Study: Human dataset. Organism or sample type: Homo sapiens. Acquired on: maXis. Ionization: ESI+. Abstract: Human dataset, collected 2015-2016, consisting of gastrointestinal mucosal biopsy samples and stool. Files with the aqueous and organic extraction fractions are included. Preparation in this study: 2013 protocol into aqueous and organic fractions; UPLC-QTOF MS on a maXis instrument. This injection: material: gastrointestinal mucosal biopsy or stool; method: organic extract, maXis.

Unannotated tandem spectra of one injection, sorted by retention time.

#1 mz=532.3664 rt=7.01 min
intense, >33%: [104.1051; 473.2944; 474.2972]
moderate, 8-33%: [124.9967; 184.0715; 294.3088; 367.3202; 475.2990; 487.2604; 532.3609]

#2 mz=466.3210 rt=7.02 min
intense, >33%: [294.3094; 312.3178]
moderate, 8-33%: [155.0059; 295.3112; 466.3169]
faint, <8%: [98.9811; 296.3136; 313.3204; 392.2813; 448.3065]

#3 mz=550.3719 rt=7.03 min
intense, >33%: [184.0687]
moderate, 8-33%: [104.1041; 550.3712]
faint, <8%: [124.9960; 185.0713; 258.1027; 367.3101; 532.3615]

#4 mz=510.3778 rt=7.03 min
intense, >33%: [104.1036; 184.0680; 510.3773]
moderate, 8-33%: [124.9961; 166.0578]
faint, <8%: [98.9816; 105.1067; 185.0708; 367.3083; 507.3165]

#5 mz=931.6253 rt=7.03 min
intense, >33%: [466.3172]
moderate, 8-33%: [294.3072; 312.3173; 448.3057; 467.3192]
faint, <8%: [155.0059; 295.3102; 313.3201; 392.2817; 468.3214]

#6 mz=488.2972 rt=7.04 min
intense, >33%: [176.9872; 445.2566; 446.2589]
moderate, 8-33%: [120.9613; 210.9609; 294.3065; 427.2452; 447.2584; 461.2191; 488.2975]

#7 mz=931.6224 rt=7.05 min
intense, >33%: [466.3155]
moderate, 8-33%: [294.3064; 312.3162; 448.3044; 467.3179]
faint, <8%: [155.0049; 295.3098; 313.3187; 392.2791; 449.3071]

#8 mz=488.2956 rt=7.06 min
intense, >33%: [176.9861; 445.2547]
moderate, 8-33%: [136.9261; 145.9919; 228.9709; 294.3046; 312.3166; 365.2920; 446.2591; 488.2990]

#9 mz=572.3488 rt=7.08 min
intense, >33%: [513.2764]
moderate, 8-33%: [104.1040; 105.1067; 146.9744; 184.0657; 367.3076; 514.2793; 515.2828; 572.3479]
faint, <8%: [317.2469]

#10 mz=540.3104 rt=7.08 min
intense, >33%: [355.3073]
moderate, 8-33%: [98.9810; 155.0042; 173.0152; 184.0655; 356.3101; 368.3024]
faint, <8%: [163.0097; 281.2752; 369.3125]

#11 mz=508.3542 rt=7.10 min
intense, >33%: [104.1024; 124.9948; 181.0181; 184.0654; 508.3550]
moderate, 8-33%: [166.0545; 240.0893; 367.3048]
faint, <8%: [336.3109; 368.3067]

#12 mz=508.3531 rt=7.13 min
intense, >33%: [104.1024; 124.9942; 181.0180; 184.0648; 240.0885; 508.3530]
moderate, 8-33%: [166.0560; 185.0657; 367.3053]
faint, <8%: [98.9789]
